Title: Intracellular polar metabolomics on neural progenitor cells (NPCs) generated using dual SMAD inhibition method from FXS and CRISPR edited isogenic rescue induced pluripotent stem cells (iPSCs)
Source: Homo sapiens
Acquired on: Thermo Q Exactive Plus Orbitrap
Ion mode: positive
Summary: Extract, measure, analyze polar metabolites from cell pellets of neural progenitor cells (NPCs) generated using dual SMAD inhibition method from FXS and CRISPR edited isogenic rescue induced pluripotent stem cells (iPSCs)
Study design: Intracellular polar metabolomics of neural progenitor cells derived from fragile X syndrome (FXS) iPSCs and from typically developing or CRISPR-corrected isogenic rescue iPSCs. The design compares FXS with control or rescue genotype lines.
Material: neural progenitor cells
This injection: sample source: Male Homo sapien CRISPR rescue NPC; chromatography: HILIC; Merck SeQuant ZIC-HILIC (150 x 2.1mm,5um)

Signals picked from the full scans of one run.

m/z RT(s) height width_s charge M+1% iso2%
180.129 203 2.4e5 47 - - -
175.144 203 9.1e4 33 - - -
268.080 203 8.6e4 13 - - -
208.023 203 8.2e4 17 - - -
207.028 203 8.1e4 11 - - -
213.160 203 8.1e4 13 - - -
238.118 203 8.0e4 44 - - -
279.102 203 7.6e4 24 - - -
550.628 203 6.8e4 20 - - -
130.086 204 6.4e5 21 - - -
250.093 204 3.3e5 33 - - -
178.129 204 2.2e5 44 - - -
247.173 204 1.7e5 24 - - -
180.113 204 1.1e5 27 - - -
150.091 204 7.9e4 9 - - -
196.108 204 6.5e4 11 - - -
268.123 205 1.3e5 67 - - -
149.128 205 8.0e4 36 - - -
126.077 205 7.5e4 27 - - -
91.029 207 2.0e5 127 - - -
136.067 207 1.4e5 67 - - -
220.108 207 8.7e4 26 - - -
212.139 207 7.1e4 21 - - -
367.154 207 6.1e4 19 - - -
261.130 208 4.5e5 53 - - -
305.157 208 3.7e5 67 - - -
253.128 208 3.6e5 43 - - -
379.136 208 2.5e5 73 - - -
140.071 208 2.4e5 77 - - -
128.126 208 2.2e5 116 - - -
188.092 208 2.2e5 194 - - -
196.133 208 1.6e5 50 - - -
87.044 208 1.5e5 93 - - -
284.178 208 1.4e5 21 - - -
223.118 208 1.1e5 53 - - -
207.113 208 1.0e5 17 - - -
219.123 208 9.9e4 50 - - -
250.988 208 9.3e4 14 - - -
295.201 208 9.1e4 29 - - -
289.126 208 9.0e4 23 - - -
319.136 208 9.0e4 20 - - -
200.237 208 8.9e4 7 - - -
182.165 208 8.4e4 21 - - -
235.118 208 7.5e4 34 - - -
282.119 208 7.0e4 14 - - -
291.084 210 2.5e5 73 - - -
278.247 210 9.0e4 33 - - -
203.081 210 8.1e4 34 - - -
179.119 211 1.5e5 33 - - -
235.080 211 6.7e4 10 - - -
178.131 213 2.6e5 39 - - -
178.116 213 2.2e5 27 - - -
175.097 213 1.2e5 81 - - -
220.133 213 1.1e5 59 - - -
518.317 213 9.3e4 14 - - -
132.121 213 8.7e4 30 - - -
196.126 213 6.9e4 20 - - -
270.097 213 5.7e4 7 - - -
270.154 214 1.3e5 56 - - -
182.085 214 1.1e5 143 - - -
141.121 214 7.8e4 14 - - -
164.118 214 7.7e4 20 - - -
393.209 215 9.7e4 29 - - -
223.154 215 8.7e4 14 - - -
174.076 215 6.5e4 10 - - -
149.082 215 6.4e4 19 - - -
244.154 215 6.3e4 20 - - -
102.128 217 4.7e5 137 - - -
160.076 217 1.1e5 69 - - -
135.055 217 8.5e4 23 - - -
207.076 217 6.5e4 17 - - -
92.058 217 6.5e4 16 - - -
134.081 218 3.8e5 19 - - -
233.078 218 2.7e5 71 - - -
321.298 218 1.4e5 24 - - -
275.110 218 1.2e5 81 - - -
454.213 218 9.9e4 30 - - -
405.199 218 9.8e4 26 - - -
205.064 218 8.0e4 14 - - -
250.988 218 7.7e4 11 - - -
177.066 218 7.7e4 30 - - -
168.149 218 6.4e4 10 - - -
157.170 220 5.1e5 31 1 15 -
277.061 220 2.5e5 87 - - -
146.027 220 9.8e4 13 - - -
184.108 220 9.2e4 16 - - -
93.045 220 9.0e4 17 - - -
271.128 220 7.7e4 37 - - -
266.123 220 7.3e4 63 - - -
124.076 221 5.0e5 27 - - -
335.130 221 2.2e5 9 - - -
650.395 221 1.3e5 14 - - -
435.164 221 1.1e5 29 - - -
365.206 221 9.4e4 23 - - -
176.118 221 7.5e4 27 - - -
146.137 221 7.4e4 27 - - -
127.087 223 6.0e5 104 - - -
287.123 223 8.0e4 26 - - -
213.160 223 7.7e4 57 - - -
235.080 223 6.5e4 31 - - -
213.094 223 5.8e4 13 - - -
320.294 224 4.2e5 27 - - -
217.104 224 2.0e5 70 - - -
273.070 224 1.9e5 21 - - -
178.097 224 1.0e5 9 - - -
224.092 224 8.2e4 77 - - -
195.088 224 7.2e4 19 - - -
788.614 224 6.9e4 10 - - -
237.123 225 1.0e5 44 - - -
161.096 225 9.0e4 79 - - -
355.368 225 8.2e4 9 - - -
179.119 227 1.2e5 13 - - -
272.078 228 4.2e5 21 - - -
263.081 228 9.5e4 44 - - -
207.028 228 8.3e4 27 - - -
158.117 228 8.1e4 43 - - -
174.112 228 7.7e4 21 - - -
245.149 228 7.0e4 9 - - -
227.085 228 6.2e4 13 - - -
140.070 230 2.1e5 21 - - -
223.107 230 1.9e5 144 - - -
209.102 231 2.3e5 34 - - -
128.954 231 1.8e5 79 - - -
136.056 231 1.2e5 17 - - -
118.082 231 1.0e5 39 - - -
278.247 231 1.0e5 27 - - -
229.154 231 9.5e4 24 - - -
207.076 231 8.8e4 94 - - -
195.076 231 8.4e4 23 - - -
179.064 233 1.5e5 168 - - -
119.035 233 8.5e4 27 - - -
261.073 233 8.3e4 20 - - -
251.102 233 7.5e4 29 - - -
96.064 233 5.8e4 9 - - -
122.060 234 1.2e5 37 - - -
208.108 234 8.8e4 40 - - -
231.084 234 8.5e4 24 - - -
222.112 235 9.8e4 47 - - -
151.116 235 8.6e4 20 - - -
220.040 235 5.7e4 16 - - -
204.087 237 2.1e5 193 - - -
236.113 237 1.3e5 174 - - -
136.056 237 1.0e5 19 - - -
629.314 237 8.6e4 19 - - -
146.137 237 8.2e4 9 - - -
232.118 237 8.2e4 10 - - -
550.628 237 7.0e4 29 - - -
210.076 237 7.0e4 16 - - -
250.118 237 6.8e4 10 - - -
241.118 238 1.4e5 107 - - -
85.029 240 1.7e5 24 - - -
189.113 240 1.3e5 23 - - -
282.119 240 1.1e5 20 - - -
268.123 240 1.1e5 24 - - -
182.092 240 1.0e5 54 - - -
313.176 240 1.0e5 73 - - -
203.081 240 6.2e4 10 - - -
169.072 241 1.7e5 127 - - -
233.151 241 9.3e4 20 - - -
268.080 241 8.4e4 20 - - -
172.043 243 1.5e5 36 - - -
192.065 243 8.4e4 41 - - -
190.050 243 7.0e4 11 - - -
228.134 243 7.0e4 23 - - -
178.133 244 1.1e5 10 - - -
206.117 244 8.5e4 51 - - -
144.102 245 4.2e5 44 - - -
136.067 245 1.4e5 29 - - -
339.373 245 7.5e4 19 - - -
182.048 245 6.3e4 11 - - -
182.117 247 2.0e5 21 - - -
268.084 247 1.4e5 51 - - -
136.022 248 1.2e5 180 - - -
141.051 248 1.1e5 81 - - -
190.086 248 7.6e4 10 - - -
100.051 248 6.3e4 14 - - -
140.070 250 2.5e5 24 - - -
193.133 250 1.3e5 163 - - -
238.107 250 7.6e4 13 - - -
148.116 250 6.9e4 21 - - -
195.076 250 6.7e4 14 - - -
196.108 250 6.3e4 10 - - -
206.092 251 8.9e4 21 - - -
83.050 253 7.2e4 29 - - -
194.081 253 6.5e4 9 - - -
179.130 253 5.3e4 10 - - -
279.093 254 1.5e5 171 - - -
203.103 254 1.0e5 30 - - -
191.048 254 8.8e4 10 - - -
103.087 254 7.3e4 19 - - -
141.121 254 7.3e4 24 - - -
232.083 254 7.2e4 10 - - -
223.165 254 6.8e4 19 - - -
153.066 255 1.8e5 188 - - -
112.040 255 1.7e5 81 - - -
160.062 255 1.2e5 137 - - -
159.149 257 4.1e5 13 - - -
158.040 257 8.6e4 58 - - -
150.091 257 8.0e4 40 - - -
89.071 257 7.7e4 21 - - -
270.154 257 7.3e4 13 - - -
194.085 258 5.9e5 148 1 18 -
222.116 258 3.9e5 21 1 26 -
125.082 258 1.8e5 175 - - -
219.134 258 8.7e4 70 - - -
255.155 258 7.0e4 26 - - -
134.027 260 4.3e5 16 - - -
88.022 260 3.2e5 17 - - -
178.072 260 1.9e5 178 - - -
180.113 260 1.6e5 43 - - -
148.087 260 1.3e5 104 - - -
365.207 260 9.5e4 39 - - -
208.108 260 8.7e4 20 - - -
284.178 260 8.6e4 19 - - -
200.237 260 8.3e4 23 - - -
198.112 260 8.0e4 10 - - -
585.287 260 7.3e4 16 - - -
247.166 261 6.1e5 130 - - -
166.097 261 6.0e5 286 - - -
162.102 261 2.8e5 210 - - -
180.102 261 2.4e5 16 - - -
145.097 261 1.8e5 187 - - -
183.076 261 1.6e5 33 - - -
196.097 261 1.5e5 108 - - -
190.097 261 1.5e5 103 - - -
189.123 261 1.4e5 111 - - -
156.102 261 1.4e5 36 - - -
194.092 261 1.4e5 185 - - -
247.057 261 1.4e5 67 - - -
368.424 261 1.3e5 150 - - -
136.056 261 1.2e5 27 - - -
184.108 261 1.1e5 71 - - -
131.082 261 1.0e5 111 - - -
127.050 261 9.7e4 31 - - -
259.129 261 9.6e4 64 - - -
108.081 261 9.1e4 30 - - -
217.097 261 8.9e4 66 - - -
135.055 261 8.6e4 41 - - -
393.151 261 8.5e4 24 - - -
137.107 261 8.1e4 43 - - -
203.081 261 7.7e4 16 - - -
467.188 261 7.0e4 14 - - -
223.154 261 7.0e4 21 - - -
372.318 263 1.4e5 121 - - -
119.084 263 1.1e5 61 - - -
208.133 263 9.6e4 26 - - -
220.127 264 5.1e5 26 - - -
125.090 264 2.9e5 262 - - -
220.132 264 2.8e5 27 - - -
264.081 264 2.5e5 27 - - -
126.066 264 1.5e5 100 - - -
121.076 264 1.4e5 124 - - -
155.154 264 1.3e5 66 - - -
369.149 264 1.2e5 19 - - -
259.077 264 9.6e4 11 - - -
206.129 264 8.9e4 19 - - -
82.066 264 7.9e4 13 - - -
305.303 264 7.2e4 13 - - -
142.086 265 2.6e5 56 - - -
134.118 265 2.1e5 20 - - -
116.034 265 1.7e5 23 - - -
185.100 265 1.6e5 26 - - -
176.038 265 9.6e4 16 - - -
221.115 267 3.5e5 21 - - -
230.140 267 2.1e5 148 - - -
461.197 267 1.4e5 13 - - -
154.053 267 1.3e5 113 - - -
278.247 267 1.2e5 66 - - -
251.102 267 1.0e5 67 - - -
146.137 267 9.3e4 9 - - -
248.169 267 8.4e4 30 - - -
258.074 268 5.7e5 23 - - -
174.112 268 1.9e5 28 - - -
118.082 268 1.8e5 38 - - -
136.056 268 1.6e5 17 - - -
248.113 268 1.4e5 144 - - -
461.210 268 1.3e5 16 - - -
72.045 268 1.3e5 31 - - -
283.114 268 1.3e5 28 - - -
483.193 268 1.1e5 14 - - -
105.104 268 9.5e4 10 - - -
214.099 268 8.2e4 24 - - -
192.088 268 6.7e4 26 - - -
160.097 270 2.7e5 31 - - -
142.050 270 2.1e5 148 - - -
324.091 270 2.0e5 24 - - -
98.023 270 1.3e5 21 - - -
227.085 270 1.3e5 19 - - -
267.077 270 1.3e5 17 - - -
268.084 270 1.2e5 61 - - -
118.090 270 1.2e5 26 - - -
164.118 270 1.2e5 98 - - -
281.116 270 1.1e5 24 - - -
240.142 270 1.0e5 56 - - -
165.066 270 9.8e4 70 - - -
320.077 270 9.4e4 6 - - -
114.128 270 8.9e4 26 - - -
245.095 271 7.0e5 20 1 20 -
220.129 271 6.3e5 23 - - -
112.076 271 2.2e5 46 - - -
164.092 271 2.0e5 76 - - -
136.067 271 1.4e5 6 - - -
220.148 271 1.3e5 14 - - -
298.095 271 1.1e5 27 - - -
236.091 271 1.1e5 63 - - -
405.199 271 9.5e4 64 - - -
322.134 271 6.5e4 7 - - -
220.083 273 1.5e5 10 - - -
175.097 273 9.6e4 26 - - -
238.118 273 8.7e4 34 - - -
143.154 274 3.4e5 27 - - -
140.082 274 2.2e5 138 - - -
217.118 274 1.3e5 54 - - -
174.076 274 1.1e5 47 - - -
178.053 274 9.9e4 19 - - -
196.108 274 9.0e4 27 - - -
416.373 274 9.0e4 24 - - -
225.131 275 2.1e5 64 - - -
220.097 275 1.7e5 21 - - -
235.080 275 1.3e5 43 - - -
119.035 275 9.3e4 66 - - -
119.118 275 9.2e4 37 - - -
220.040 275 7.9e4 50 - - -
253.118 275 7.9e4 30 - - -
383.217 275 7.5e4 17 - - -
105.111 277 5.3e5 161 - - -
210.134 277 3.5e5 16 - - -
180.065 277 1.5e5 26 - - -
208.097 277 1.4e5 91 - - -
178.086 277 1.2e5 57 - - -
237.123 277 9.9e4 56 - - -
106.053 277 7.9e4 27 - - -
112.095 277 7.8e4 19 - - -
89.071 277 7.2e4 27 - - -
400.244 277 6.6e4 9 - - -
220.152 278 1.2e5 24 - - -
216.087 278 9.3e4 50 - - -
335.130 278 8.2e4 17 - - -
75.056 278 6.4e4 10 - - -
73.077 280 5.5e5 131 - - -
98.072 280 4.7e5 130 - - -
154.097 280 1.5e5 68 - - -
118.091 280 1.4e5 21 - - -
258.170 280 1.4e5 11 - - -
166.072 280 1.3e5 24 - - -
257.149 280 1.2e5 76 - - -
210.124 280 1.1e5 141 - - -
541.262 280 9.4e4 9 - - -
190.050 280 7.8e4 17 - - -
215.139 281 2.5e5 30 - - -
126.074 281 2.3e5 88 - - -
147.092 281 8.3e4 54 - - -
255.243 281 6.8e4 10 - - -
206.092 281 6.7e4 14 - - -
132.066 283 1.8e5 78 - - -
118.082 283 1.4e5 10 - - -
326.145 283 1.1e5 16 - - -
127.032 283 9.2e4 37 - - -
546.488 283 7.5e4 21 - - -
355.368 284 8.9e4 11 - - -
268.149 284 6.3e4 11 - - -
122.096 285 9.1e4 24 - - -
150.091 285 8.3e4 17 - - -
207.113 287 1.2e5 97 - - -
164.056 287 1.2e5 131 - - -
174.076 287 1.0e5 39 - - -
180.087 287 9.3e4 53 - - -
127.050 287 9.2e4 31 - - -
145.062 287 7.0e4 14 - - -
221.186 287 6.9e4 9 - - -
270.097 287 5.6e4 7 - - -
211.108 288 2.6e5 141 - - -
101.071 288 1.8e5 118 - - -
107.049 288 1.2e5 14 - - -
146.137 288 9.4e4 37 - - -
250.118 288 7.4e4 7 - - -
195.076 288 7.3e4 27 - - -
180.138 290 5.1e5 58 1 13 -
146.117 290 2.3e5 20 - - -
125.107 290 2.0e5 101 - - -
190.086 290 2.0e5 13 - - -
136.087 290 1.8e5 94 - - -
116.107 290 1.6e5 108 - - -
184.073 290 1.1e5 21 - - -
150.112 290 9.6e4 36 - - -
228.123 290 8.6e4 33 - - -
249.123 290 8.2e4 16 - - -
244.063 290 7.9e4 7 - - -
116.144 290 6.2e4 10 - - -
126.057 290 5.8e4 14 - - -
118.065 291 4.5e5 16 - - -
241.154 291 3.4e5 29 - - -
144.081 291 2.7e5 14 - - -
210.050 291 2.6e5 14 - - -
149.060 291 1.9e5 16 - - -
131.049 291 1.6e5 13 - - -
121.065 291 6.8e4 10 - - -
271.128 293 8.8e4 47 - - -
316.190 293 7.2e4 11 - - -
255.155 294 1.1e5 51 - - -
